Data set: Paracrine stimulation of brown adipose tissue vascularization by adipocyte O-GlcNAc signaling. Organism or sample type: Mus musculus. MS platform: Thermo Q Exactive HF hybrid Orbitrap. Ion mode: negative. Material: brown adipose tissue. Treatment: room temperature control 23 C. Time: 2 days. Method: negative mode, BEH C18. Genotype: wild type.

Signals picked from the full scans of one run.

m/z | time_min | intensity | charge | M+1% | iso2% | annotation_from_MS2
266.0367 | 0.68 | 3.4e5 | - | - | - |
128.9596 | 0.69 | 7.2e6 | - | - | - |
243.0620 | 0.69 | 5.8e6 | 1 | 8 | - |
369.0216 | 0.69 | 3.4e6 | 1 | 10 | - |
103.0401 | 0.69 | 2.5e6 | - | - | - |
199.0376 | 0.69 | 2.1e6 | - | - | - |
384.9955 | 0.69 | 1.7e6 | 1 | 10 | 6 |
114.0560 | 0.69 | 1.6e6 | - | - | - |
130.0510 | 0.69 | 1.6e6 | - | - | - |
119.0350 | 0.69 | 1.2e6 | - | - | - |
147.0300 | 0.69 | 1.2e6 | - | - | - |
346.0557 | 0.69 | 1.1e6 | 1 | 12 | - |
125.0179 | 0.69 | 1.0e6 | - | - | - |
495.1003 | 0.69 | 8.3e5 | - | - | - |
452.9827 | 0.69 | 8.1e5 | - | - | - |
437.0088 | 0.69 | 8.0e5 | - | - | - |
182.0435 | 0.69 | 7.5e5 | - | - | - |
222.0495 | 0.69 | 6.8e5 | - | - | - |
289.0674 | 0.69 | 6.6e5 | 1 | 15 | - |
266.0878 | 0.69 | 6.5e5 | - | - | - |
157.0119 | 0.69 | 6.3e5 | - | - | - |
171.0276 | 0.69 | 6.1e5 | - | - | - |
283.0680 | 0.69 | 5.4e5 | - | - | - |
220.0825 | 0.69 | 5.4e5 | - | - | - |
662.1576 | 0.69 | 5.3e5 | - | - | - |
209.0666 | 0.69 | 4.9e5 | - | - | - |
235.0083 | 0.69 | 4.7e5 | - | - | - |
117.0751 | 0.69 | 4.4e5 | - | - | - |
156.0279 | 0.69 | 4.4e5 | - | - | - |
145.0507 | 0.69 | 4.0e5 | - | - | - |
337.1615 | 0.69 | 3.9e5 | - | - | - |
142.9986 | 0.69 | 3.8e5 | - | - | - |
98.0070 | 0.69 | 3.6e5 | - | - | - |
112.0517 | 0.69 | 3.2e5 | - | - | - |
112.9857 | 0.70 | 4.9e7 | - | - | - | C2F3O2-
135.0313 | 0.70 | 5.8e6 | 1 | 5 | 2 | C5H3N4O-
184.0591 | 0.70 | 3.3e6 | 1 | 5 | - |
267.0732 | 0.70 | 2.6e6 | 1 | 10 | - |
145.0983 | 0.70 | 2.0e6 | 1 | 6 | - |
173.1044 | 0.70 | 1.6e6 | - | - | - | C6H14N4O2 [M-H]-
102.9568 | 0.70 | 1.2e6 | - | - | - |
111.0201 | 0.70 | 1.1e6 | - | - | - |
172.0228 | 0.70 | 6.0e5 | - | - | - |
203.0186 | 0.70 | 5.6e5 | - | - | - |
200.0330 | 0.70 | 4.6e5 | - | - | - |
104.9539 | 0.70 | 3.5e5 | - | - | - |
335.0608 | 0.70 | 3.3e5 | - | - | - |
151.0262 | 0.71 | 7.0e6 | 1 | 5 | - |
180.0667 | 0.71 | 2.4e6 | 1 | 8 | - |
213.0856 | 0.71 | 1.4e6 | 1 | 7 | - |
248.0538 | 0.71 | 6.6e5 | 1 | 12 | - |
207.9687 | 0.71 | 4.9e5 | - | - | - |
219.0134 | 0.72 | 3.5e5 | - | - | - |
252.0463 | 0.72 | 3.2e5 | - | - | - |
316.9478 | 0.73 | 1.9e6 | 1 | 6 | 2 |
468.8963 | 0.73 | 4.5e5 | 1 | 8 | - |
384.9351 | 0.73 | 3.9e5 | - | - | - |
229.0594 | 0.73 | 3.6e5 | - | - | - |
128.9596 | 0.74 | 1.1e7 | 1 | 2 | 7 |
248.9602 | 0.74 | 8.6e6 | 1 | 4 | 1 |
180.9731 | 0.74 | 6.1e6 | 1 | 3 | 1 | C3HF3NaO4-
264.9341 | 0.74 | 6.0e6 | 1 | 4 | 6 |
332.9218 | 0.74 | 2.6e6 | 1 | 5 | 7 |
348.8957 | 0.74 | 2.1e6 | 1 | 6 | 13 |
196.9470 | 0.74 | 2.0e6 | 1 | 3 | 7 |
173.1044 | 0.74 | 1.9e6 | - | - | - | C6H14N4O2 [M-H]-
148.0439 | 0.74 | 1.3e6 | 1 | 5 | - |
216.0310 | 0.74 | 9.5e5 | 1 | 6 | - |
400.9091 | 0.74 | 8.6e5 | 1 | 7 | 6 |
484.8700 | 0.74 | 7.4e5 | 1 | 8 | 14 |
500.8438 | 0.74 | 7.2e5 | 1 | 10 | 20 |
86.9863 | 0.74 | 4.3e5 | - | - | - |
152.9782 | 0.74 | 4.0e5 | - | - | - |
154.9739 | 0.74 | 3.9e5 | - | - | - |
552.8567 | 0.74 | 3.8e5 | 1 | 11 | 15 |
84.9907 | 0.74 | 3.7e5 | - | - | - |
112.9857 | 0.75 | 4.7e7 | 1 | 2 | 1 | C2F3O2-
280.9081 | 0.75 | 2.2e6 | 1 | 3 | 11 |
330.0781 | 0.75 | 1.2e6 | 1 | 8 | - |
416.8830 | 0.75 | 1.0e6 | 1 | 7 | 14 |
364.8696 | 0.75 | 8.1e5 | 1 | 7 | 20 |
432.8569 | 0.75 | 6.8e5 | 1 | 7 | 22 |
568.8320 | 0.75 | 4.4e5 | 1 | 11 | 23 |
296.8820 | 0.75 | 4.4e5 | - | - | - |
516.8174 | 0.75 | 3.6e5 | - | - | - |
584.8058 | 0.75 | 3.4e5 | 1 | 11 | 30 |
112.9857 | 0.78 | 3.7e7 | - | - | - | C2F3O2-
241.0917 | 0.78 | 7.7e5 | - | - | - |
194.1033 | 0.80 | 4.8e5 | 1 | 9 | - |
173.1044 | 0.82 | 2.7e6 | 1 | 7 | - | C6H14N4O2 [M-H]-
131.0826 | 0.82 | 6.1e5 | - | - | - |
116.0717 | 0.84 | 1.0e6 | - | - | - |
124.0074 | 0.84 | 9.8e5 | - | - | - | Taurine, C2H7NO3S [M-H]-
116.0717 | 0.86 | 9.3e5 | - | - | - |
89.0244 | 0.90 | 8.5e5 | - | - | - |
111.0201 | 0.90 | 3.9e5 | 1 | 4 | - |
151.0262 | 0.91 | 7.8e6 | - | - | - |
89.0244 | 0.93 | 8.4e5 | - | - | - |
174.9561 | 0.93 | 3.2e5 | - | - | - |
148.0440 | 0.94 | 1.4e6 | - | - | - |
89.0244 | 0.99 | 7.5e5 | - | - | - |
242.0781 | 1.00 | 4.6e5 | 1 | 10 | - |
130.0874 | 1.01 | 2.2e6 | - | - | - |
135.0314 | 1.02 | 8.3e6 | 1 | 5 | 1 |
180.0667 | 1.02 | 5.5e6 | 1 | 10 | - | Tyrosine, C9H11NO3 [M-H]-
151.0262 | 1.03 | 2.5e7 | 1 | 0 | - |
152.0295 | 1.04 | 1.5e6 | 1 | 2 | - |
152.0232 | 1.04 | 3.7e5 | 1 | 5 | - |
210.0441 | 1.04 | 3.1e5 | 1 | 6 | 5 | C6H12NO5S-
151.0262 | 1.05 | 2.7e7 | 1 | 0 | - |
89.0244 | 1.07 | 7.1e5 | - | - | - |
130.0874 | 1.08 | 6.9e6 | 1 | 6 | - |
133.1062 | 1.08 | 1.2e6 | - | - | - |
89.0244 | 1.10 | 6.9e5 | - | - | - |
243.0620 | 1.13 | 7.1e6 | 1 | 10 | 1 |
279.0387 | 1.13 | 3.9e6 | 1 | 9 | 30 |
133.1062 | 1.13 | 1.5e6 | - | - | - |
289.0676 | 1.13 | 9.9e5 | 1 | 9 | 1 |
130.0874 | 1.13 | 1.0e7 | 1 | 7 | - |
306.0578 | 1.13 | 2.5e6 | 1 | 9 | 1 |
130.0874 | 1.19 | 8.3e6 | - | - | - |
218.1033 | 1.23 | 2.3e6 | 1 | 10 | - | pantothenic acid, C9H17NO5 [M-H]-
267.0732 | 1.24 | 8.0e5 | - | - | - |
89.0244 | 1.24 | 6.3e5 | - | - | - | C3H5O3-
130.0874 | 1.35 | 9.7e5 | - | - | - |
75.0087 | 1.39 | 3.2e5 | - | - | - |
267.0732 | 1.43 | 7.0e5 | - | - | - |
130.0874 | 1.46 | 6.2e5 | - | - | - |
89.0244 | 1.48 | 5.6e5 | - | - | - |
75.0087 | 1.49 | 3.6e5 | - | - | - |
267.0732 | 1.52 | 8.7e5 | - | - | - |
130.0874 | 1.63 | 4.6e5 | - | - | - |
75.0087 | 1.64 | 3.5e5 | - | - | - |
89.0244 | 1.72 | 5.6e5 | - | - | - | C3H5O3-
75.0087 | 1.74 | 3.2e5 | - | - | - |
330.0691 | 1.75 | 3.6e5 | 1 | 11 | 3 |
267.0732 | 1.75 | 3.3e6 | 1 | 11 | 1 |
75.0087 | 1.77 | 3.5e5 | - | - | - |
89.0244 | 1.86 | 5.5e5 | - | - | - |
89.0244 | 1.90 | 5.3e5 | - | - | - |
89.0244 | 1.92 | 5.6e5 | - | - | - |
174.9562 | 1.93 | 3.8e5 | - | - | - |
75.0087 | 1.99 | 3.2e5 | - | - | - |
89.0244 | 2.10 | 5.2e5 | - | - | - |
174.9561 | 2.23 | 4.1e5 | - | - | - |
89.0244 | 2.29 | 5.5e5 | - | - | - |
146.9661 | 2.32 | 4.3e5 | - | - | - |
164.0718 | 2.38 | 8.8e6 | - | - | - | C9H11NO2 [M-H]-
173.1019 | 2.38 | 3.2e6 | 1 | 0 | - |
147.0453 | 2.42 | 4.4e5 | 1 | 9 | 1 |
164.0718 | 2.43 | 1.2e7 | 1 | 0 | - | C9H11NO2 [M-H]-
173.1019 | 2.43 | 4.2e6 | 1 | 0 | - |
165.0750 | 2.43 | 1.2e6 | 1 | 4 | - |
146.9661 | 2.43 | 4.9e5 | - | - | - |
172.0986 | 2.43 | 3.4e5 | - | - | - |
89.0244 | 2.46 | 5.7e5 | - | - | - |
283.0682 | 2.48 | 3.7e5 | 1 | 9 | 1 |
89.0244 | 2.55 | 5.3e5 | - | - | - |
89.0244 | 2.58 | 5.1e5 | - | - | - |
174.9561 | 2.59 | 4.5e5 | - | - | - |
89.0244 | 2.71 | 5.0e5 | - | - | - |
495.1011 | 2.72 | 6.3e5 | 2 | 33 | - |
89.0244 | 2.90 | 5.2e5 | - | - | - |
146.9661 | 2.94 | 5.8e5 | - | - | - |
209.9899 | 2.94 | 4.2e5 | 1 | 5 | 8 | C5H8NO4S2-
208.1139 | 2.96 | 1.0e7 | 1 | 12 | 1 |
207.1077 | 2.97 | 6.4e5 | 1 | 11 | 12 |
89.0244 | 2.98 | 5.8e5 | - | - | - |
203.0827 | 3.00 | 5.1e6 | 1 | 12 | 1 | Tryptophan, C11H12N2O2 [M-H]-
146.9661 | 3.01 | 5.9e5 | - | - | - |
89.0244 | 3.06 | 5.3e5 | - | - | - |
89.0244 | 3.12 | 5.3e5 | - | - | - |
89.0244 | 3.31 | 5.4e5 | - | - | - |
174.9562 | 3.31 | 4.8e5 | - | - | - |
146.9661 | 3.31 | 4.2e5 | - | - | - |
146.9661 | 3.38 | 4.4e5 | - | - | - |
89.0244 | 3.44 | 5.3e5 | - | - | - |
146.9661 | 3.45 | 4.4e5 | - | - | - |
146.9661 | 3.49 | 4.4e5 | - | - | - |
520.6071 | 3.51 | 3.7e5 | 2 | 36 | - |
89.0244 | 3.52 | 5.5e5 | - | - | - |
146.9661 | 3.53 | 4.3e5 | - | - | - |
89.0244 | 3.59 | 5.8e5 | - | - | - |
784.1537 | 3.60 | 2.6e6 | 1 | 28 | 6 |
713.1726 | 3.60 | 6.4e5 | 1 | 24 | 8 |
89.0244 | 3.63 | 5.7e5 | - | - | - |
89.0244 | 3.74 | 5.3e5 | - | - | - |
146.9661 | 3.76 | 5.4e5 | - | - | - |
89.0244 | 3.76 | 5.4e5 | - | - | - |
89.0244 | 3.79 | 5.6e5 | - | - | - |
174.9561 | 3.80 | 4.8e5 | - | - | - |
146.9661 | 3.81 | 5.8e5 | - | - | - |
89.0244 | 3.88 | 5.5e5 | - | - | - |
89.0244 | 3.91 | 5.5e5 | - | - | - |
146.9661 | 3.95 | 5.6e5 | - | - | - |
89.0244 | 4.04 | 5.6e5 | - | - | - |
146.9661 | 4.05 | 5.9e5 | - | - | - |
172.0980 | 4.11 | 4.5e5 | - | - | - |
146.9661 | 4.15 | 6.2e5 | - | - | - |
168.9895 | 4.19 | 1.0e6 | 1 | 3 | - |
